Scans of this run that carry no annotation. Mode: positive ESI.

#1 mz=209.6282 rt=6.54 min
79.0528, 21; 95.0863, 17; 109.1407, 11; 111.0800, 32; 118.9972, 34; 123.1145, 15; 131.0034, 78; 149.0092, 22; 149.1720, 4; 152.1530, 26; 167.0233, 100; 175.1067, 17; 176.1051, 23; 189.1113, 98; 191.1763, 21; 198.1190, 96; 200.7593, 20; 201.1504, 10; 205.0227, 16

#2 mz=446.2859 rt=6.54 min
89.0627, 2; 107.0687, 2; 133.0868, 3; 134.9961, 2; 166.0899, 2; 167.0942, 3; 188.1054, 3; 205.1018, 2; 221.1301, 2; 224.1480, 2; 273.8505, 2; 283.1761, 2; 299.8993, 2; 351.2249, 2; 401.8357, 2; 405.2486, 2; 413.2908, 2; 421.2669, 2; 435.2909, 2; 436.2243, 2; 442.7602, 2; 443.2863, 5; 443.3403, 2; 443.7774, 14; 444.2885, 7; 444.3448, 2; 444.7752, 4; 446.2858, 100

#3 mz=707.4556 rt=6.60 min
147.1173, 1; 282.1137, 1; 314.2017, 1; 318.2614, 1; 374.3369, 2; 385.1751, 1; 391.1754, 1; 409.8791, 1; 422.8050, 1; 433.2083, 2; 434.1972, 1; 451.2696, 2; 459.2800, 1; 467.9936, 2; 470.3284, 1; 476.8363, 1; 522.2326, 1; 596.2920, 1; 614.2922, 2; 618.8739, 1; 641.7426, 1; 649.4482, 19; 650.4622, 4; 651.4645, 1; 665.4228, 2; 689.7390, 1; 704.7319, 1; 707.4543, 100

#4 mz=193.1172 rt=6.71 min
93.0755, 5; 95.0833, 22; 103.0210, 21; 111.0825, 21; 131.0005, 24; 132.0044, 12; 149.0162, 24; 158.9700, 19; 164.1533, 26; 167.0267, 100; 168.0327, 16; 174.9697, 46; 175.0306, 13; 181.0746, 26; 185.0324, 19; 193.1175, 91

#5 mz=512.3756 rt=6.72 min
147.1020, 38; 175.0849, 34; 177.1154, 42; 218.0972, 29; 223.0469, 44; 233.0670, 29; 237.2174, 31; 293.1909, 36; 295.3301, 31; 306.1538, 37; 311.1125, 31; 311.1888, 72; 330.3833, 34; 341.0852, 35; 348.2587, 94; 349.0643, 58; 354.9163, 33; 429.5091, 29; 432.4573, 38; 461.0498, 40; 465.8185, 32; 494.2684, 51; 498.5033, 100; 498.5757, 57; 501.9751, 39; 507.5158, 68; 507.9950, 48; 510.0023, 32

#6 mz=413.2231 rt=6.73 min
148.0620, 5; 165.0967, 5; 283.2645, 9; 293.1742, 41; 294.1783, 6; 311.0481, 4; 311.1887, 63; 312.1897, 8; 315.2121, 6; 324.1835, 4; 329.1989, 52; 330.2096, 5; 331.1994, 5; 334.2220, 5; 344.3936, 5; 347.2165, 6; 351.2612, 5; 352.8800, 6; 367.2113, 18; 368.2032, 4; 368.8783, 5; 385.2289, 11; 386.2313, 9; 386.8931, 5; 395.1726, 4; 397.1718, 6; 403.0619, 5; 413.2206, 100

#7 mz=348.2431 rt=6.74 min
95.0862, 44; 111.0817, 41; 121.0652, 53; 163.8898, 27; 167.0220, 34; 177.0390, 30; 204.9054, 26; 212.9888, 34; 223.0593, 50; 230.0214, 37; 233.8939, 34; 238.2238, 34; 254.9270, 29; 277.0964, 32; 293.1748, 43; 294.1694, 32; 305.8956, 31; 309.9140, 24; 311.1873, 100; 311.8759, 29; 312.1933, 43; 315.9059, 39; 318.2207, 25; 322.8903, 43; 329.1982, 61; 329.2550, 30; 331.2129, 26; 346.2236, 34

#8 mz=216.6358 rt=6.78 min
95.0860, 45; 97.1002, 28; 131.0041, 67; 167.0216, 24; 176.0618, 20; 178.1203, 31; 187.1206, 39; 196.1230, 100; 198.0720, 28; 204.0893, 13; 204.1511, 31; 204.8918, 12; 205.1398, 41; 209.9559, 40; 215.0817, 25

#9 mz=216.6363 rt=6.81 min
97.9897, 39; 107.0853, 21; 131.0042, 100; 134.9938, 36; 139.1159, 33; 149.0143, 63; 149.1295, 49; 161.1385, 40; 163.0324, 27; 167.0218, 32; 174.9754, 58; 185.0388, 39; 192.9830, 39; 197.1184, 58; 207.2146, 32; 208.0593, 43; 215.0816, 38

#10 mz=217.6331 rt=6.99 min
95.0885, 28; 98.9767, 66; 100.9916, 36; 110.1094, 69; 119.0818, 36; 121.1050, 41; 130.9986, 39; 147.9200, 43; 149.0165, 50; 167.0218, 32; 168.0218, 29; 193.1211, 68; 194.9074, 23; 205.9997, 37; 206.1324, 100; 208.9825, 9

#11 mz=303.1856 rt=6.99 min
81.0697, 4; 100.9896, 3; 191.1029, 4; 195.0625, 3; 206.9869, 1; 215.0548, 7; 238.0321, 4; 248.0309, 2; 248.7944, 1; 267.1630, 11; 268.1628, 1; 271.0875, 3; 279.0083, 4; 285.1692, 11; 286.1732, 9; 287.2181, 5; 290.9041, 5; 301.1417, 5; 303.1844, 100

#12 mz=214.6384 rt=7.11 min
95.0865, 45; 97.1051, 27; 123.0314, 30; 131.0025, 81; 135.0003, 22; 149.0113, 100; 150.0132, 38; 151.0206, 20; 165.1661, 33; 167.0244, 67; 169.0292, 31; 174.0665, 44; 184.9453, 20; 185.0345, 58; 190.0209, 27; 194.1288, 36; 194.7685, 7; 195.1270, 17; 203.1225, 57; 211.1066, 29; 212.1389, 88

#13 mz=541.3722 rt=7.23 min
111.0792, 1; 133.0909, 2; 207.0485, 1; 237.0784, 1; 255.1133, 2; 287.1540, 1; 299.1879, 1; 309.8996, 1; 317.2895, 1; 327.2000, 4; 328.1982, 1; 348.1489, 2; 412.6534, 2; 420.9950, 2; 423.8081, 2; 438.0390, 1; 458.3631, 1; 458.8227, 1; 480.4788, 1; 482.0308, 1; 498.3137, 1; 498.5036, 4; 503.0471, 1; 507.4952, 3; 512.2844, 1; 519.0113, 2; 527.1052, 1; 541.3703, 100

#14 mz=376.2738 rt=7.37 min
107.0859, 24; 130.9985, 40; 149.1331, 20; 177.1615, 27; 191.2266, 31; 246.1752, 7; 247.2420, 33; 249.1065, 31; 312.8809, 14; 315.1518, 27; 320.8765, 19; 321.2117, 26; 322.2155, 23; 330.0947, 18; 337.1707, 28; 339.2222, 95; 339.2930, 52; 350.8753, 47; 352.1937, 21; 354.9074, 54; 356.3239, 6; 357.2304, 100; 357.2993, 17; 359.8521, 32; 360.2603, 5; 366.8642, 28

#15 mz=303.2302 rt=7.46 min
91.0505, 4; 189.8468, 4; 204.1827, 21; 211.2015, 13; 237.0616, 15; 263.1423, 22; 265.9462, 19; 271.1579, 32; 273.1516, 20; 281.1451, 11; 282.1543, 17; 299.1522, 16; 300.9279, 29; 301.1603, 22; 303.2342, 100

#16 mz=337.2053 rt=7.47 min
159.1152, 10; 173.0569, 11; 179.1457, 16; 189.0048, 12; 201.1777, 3; 222.1976, 10; 245.1556, 8; 251.1441, 11; 289.1877, 18; 299.8926, 13; 315.1610, 12; 319.1903, 36; 319.3620, 11; 325.2071, 3; 335.2392, 10; 335.3300, 3; 337.2073, 100

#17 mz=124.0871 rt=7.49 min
123.0145, 7; 123.0924, 29; 124.0878, 100; 124.1179, 14

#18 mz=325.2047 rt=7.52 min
183.0781, 32; 225.0074, 17; 233.0610, 7; 236.0498, 34; 307.1840, 20; 307.2547, 20; 308.1944, 9; 323.2563, 25; 325.2011, 100

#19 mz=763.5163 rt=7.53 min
196.9965, 2; 233.0581, 2; 312.3055, 2; 313.2727, 2; 359.2240, 1; 428.8203, 2; 499.3914, 1; 525.8271, 1; 528.7994, 2; 532.7794, 2; 551.3073, 2; 553.2995, 2; 572.7742, 2; 582.9803, 2; 636.7656, 4; 657.7397, 1; 662.0931, 1; 679.7200, 1; 682.6801, 3; 709.4973, 3; 709.6971, 2; 738.4399, 2; 743.7629, 1; 747.9326, 1; 749.5039, 1; 761.4936, 1; 761.6287, 2; 763.5182, 100

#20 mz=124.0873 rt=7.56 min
123.0920, 7; 124.0341, 17; 124.0876, 100

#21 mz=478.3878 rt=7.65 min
133.9320, 1; 188.1388, 3; 223.1301, 4; 232.9308, 4; 239.1500, 3; 283.2624, 20; 313.2772, 3; 317.3239, 1; 340.9118, 3; 363.1577, 2; 391.8707, 4; 395.2792, 4; 413.2611, 5; 419.2394, 3; 419.7699, 1; 425.0902, 2; 431.1459, 2; 459.2826, 3; 460.8031, 1; 460.9799, 3; 461.1521, 2; 476.3043, 2; 476.3571, 2; 478.3847, 100

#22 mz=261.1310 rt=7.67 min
220.9057, 7; 261.1283, 100

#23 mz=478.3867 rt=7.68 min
176.1013, 15; 308.1120, 6; 320.8631, 19; 330.0769, 19; 330.2374, 6; 330.8275, 3; 339.2205, 14; 364.1643, 19; 366.1810, 9; 376.8535, 14; 388.8074, 11; 391.8473, 19; 432.8369, 11; 457.8003, 29; 460.3654, 14; 478.3826, 100

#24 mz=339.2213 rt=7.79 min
204.9212, 3; 217.0207, 6; 273.1469, 4; 277.1832, 12; 287.2977, 3; 295.8537, 8; 301.1715, 23; 321.2002, 15; 327.2193, 12; 337.2312, 10; 339.2233, 100

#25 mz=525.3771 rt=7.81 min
81.0714, 7; 184.0704, 5; 222.9067, 5; 240.9200, 6; 258.1825, 7; 261.2238, 7; 270.0025, 2; 336.3040, 9; 348.7025, 6; 364.1823, 4; 369.3207, 4; 369.7522, 2; 436.7773, 6; 463.1363, 6; 465.3984, 1; 466.9615, 2; 469.1299, 6; 488.8105, 11; 509.4037, 2; 522.5955, 5; 522.9009, 6; 523.3239, 7; 523.3641, 8; 523.5999, 4; 525.3770, 100

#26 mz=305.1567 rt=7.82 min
263.1482, 17; 287.1571, 8; 305.1580, 100

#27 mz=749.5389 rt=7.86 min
206.9222, 6; 242.1374, 6; 309.2810, 3; 325.3663, 1; 396.1614, 4; 410.6802, 1; 467.8026, 5; 503.2331, 5; 537.7810, 4; 549.3923, 4; 604.6750, 4; 636.7910, 3; 649.6942, 2; 677.5090, 4; 712.7218, 5; 717.1832, 3; 728.5103, 2; 735.0303, 4; 743.4095, 3; 746.5097, 7; 746.9627, 7; 747.5214, 14; 749.5405, 100

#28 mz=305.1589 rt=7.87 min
101.1016, 3; 161.8710, 3; 261.9280, 10; 303.1704, 18; 305.1620, 100

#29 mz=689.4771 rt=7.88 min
175.1346, 6; 243.1136, 7; 265.7472, 1; 300.2401, 1; 307.1621, 4; 353.2080, 4; 360.8506, 5; 387.1247, 4; 398.2799, 5; 405.2145, 8; 440.9510, 5; 491.3248, 5; 540.6703, 3; 591.5441, 3; 604.6771, 4; 613.3668, 6; 618.9749, 6; 629.4194, 3; 654.7128, 5; 656.7151, 5; 681.1519, 7; 686.4257, 5; 686.4774, 13; 687.4501, 7; 687.4933, 7; 689.4835, 100

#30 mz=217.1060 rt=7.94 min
87.0570, 23; 192.9912, 26; 200.9282, 70; 200.9868, 11; 217.1066, 100

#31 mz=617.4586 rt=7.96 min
175.1295, 32; 262.8551, 32; 340.8766, 21; 349.8305, 6; 503.2776, 24; 559.3306, 17; 568.7555, 20; 597.4453, 20; 598.6900, 19; 613.1147, 6; 615.4428, 100; 615.5079, 21; 617.4500, 58

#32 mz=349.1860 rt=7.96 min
229.8666, 4; 273.1339, 12; 279.1237, 16; 286.8105, 12; 290.9706, 4; 307.3036, 4; 308.8798, 13; 331.3105, 27; 349.1846, 100

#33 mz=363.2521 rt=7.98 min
158.9696, 13; 235.7785, 3; 300.8828, 19; 329.9540, 4; 344.8272, 13; 351.0745, 3; 356.7538, 4; 361.1424, 9; 361.2010, 8; 363.2486, 100

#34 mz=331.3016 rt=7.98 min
211.1258, 27; 215.0368, 30; 235.2043, 32; 283.0009, 8; 303.1920, 40; 314.2894, 26; 329.1830, 21; 331.3033, 100

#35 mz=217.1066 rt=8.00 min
78.6728, 4; 126.0139, 4; 217.1076, 100

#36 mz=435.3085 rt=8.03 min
119.0956, 4; 163.8636, 3; 256.1316, 13; 278.9087, 16; 301.3424, 3; 386.8293, 12; 388.8923, 11; 390.8441, 6; 399.8329, 9; 433.2712, 7; 435.3135, 100

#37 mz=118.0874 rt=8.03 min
75.0625, 25; 115.9650, 17; 118.0845, 100

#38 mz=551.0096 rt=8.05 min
115.9641, 24; 177.1089, 34; 181.0595, 20; 191.0998, 8; 254.1734, 19; 324.8347, 5; 332.8606, 23; 337.2650, 29; 339.9089, 21; 341.9412, 21; 442.7431, 16; 442.8107, 21; 458.8180, 8; 460.8074, 23; 496.9651, 35; 501.5970, 22; 508.7647, 14; 523.8375, 17; 528.1365, 27; 529.2221, 11; 530.2651, 7; 535.4864, 5; 535.8096, 16; 537.0052, 100; 548.3643, 18; 548.4509, 6; 549.2336, 12

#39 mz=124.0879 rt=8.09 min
123.0939, 15; 123.9632, 3; 124.0872, 100; 124.1327, 6; 124.1633, 4

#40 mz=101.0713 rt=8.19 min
90.5256, 27; 101.0702, 100

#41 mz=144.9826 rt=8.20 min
121.9645, 92; 144.9813, 100

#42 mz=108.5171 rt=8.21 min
97.5270, 100

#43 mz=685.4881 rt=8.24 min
79.0322, 6; 191.9247, 6; 233.1730, 30; 252.8745, 16; 312.3037, 22; 354.2888, 22; 365.2582, 17; 366.2436, 20; 401.3189, 20; 404.2265, 25; 448.8433, 14; 457.2802, 20; 461.7037, 17; 504.7474, 17; 538.6724, 10; 577.4659, 20; 598.7670, 23; 604.6909, 22; 622.6559, 21; 627.7530, 23; 663.3624, 16; 667.8281, 8; 680.0648, 14; 682.4797, 19; 683.4631, 43; 683.8461, 4; 683.9307, 20; 685.4807, 100

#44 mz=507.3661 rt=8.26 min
215.0364, 13; 265.2551, 25; 280.9916, 32; 293.2935, 49; 365.8211, 29; 369.0976, 42; 438.3241, 21; 440.8217, 6; 444.7781, 51; 472.7689, 39; 486.8482, 24; 487.1892, 34; 490.7763, 28; 491.3202, 25; 504.3393, 31; 504.4673, 37; 507.3692, 100

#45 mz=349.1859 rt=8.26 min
117.0728, 32; 123.0805, 12; 180.9299, 29; 195.0146, 28; 282.8685, 5; 287.8849, 30; 300.8744, 31; 302.9779, 18; 313.2901, 14; 331.3073, 34; 332.3109, 28; 349.1851, 100

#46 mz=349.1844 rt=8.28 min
155.1380, 4; 257.1024, 12; 272.8526, 13; 274.7698, 5; 280.1382, 4; 290.2521, 10; 301.0196, 21; 301.0628, 13; 331.3069, 14; 344.8930, 17; 349.1840, 100

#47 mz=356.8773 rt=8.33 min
102.0549, 60; 121.1611, 9; 135.1120, 44; 190.9071, 33; 218.0008, 33; 218.9497, 29; 220.9668, 41; 240.9278, 79; 241.9143, 7; 258.1601, 37; 262.9046, 30; 278.8997, 57; 303.8382, 49; 308.9143, 27; 321.8600, 35; 331.3061, 29; 336.8922, 42; 338.8721, 100; 341.9418, 36; 343.8642, 9; 355.0832, 20; 355.2918, 55

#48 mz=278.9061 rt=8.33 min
108.0837, 75; 190.1628, 17; 190.7697, 17; 234.1029, 100; 243.8757, 10

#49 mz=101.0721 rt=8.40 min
99.5334, 24; 101.0725, 100

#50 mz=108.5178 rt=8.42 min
87.0028, 100

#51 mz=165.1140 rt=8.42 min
124.0910, 37; 165.1150, 100

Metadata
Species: Homo sapiens
Instrument: maXis
Study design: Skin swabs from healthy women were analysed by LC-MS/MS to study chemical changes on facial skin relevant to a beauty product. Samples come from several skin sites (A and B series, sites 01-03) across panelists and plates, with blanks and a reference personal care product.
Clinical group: healthy
Method: C18 reverse phase, ESI positive, maXis
Material: facial skin swab
Extract: ethanol-water 1:1
Data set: Shiseido skin samples
Keywords: skin, beauty products
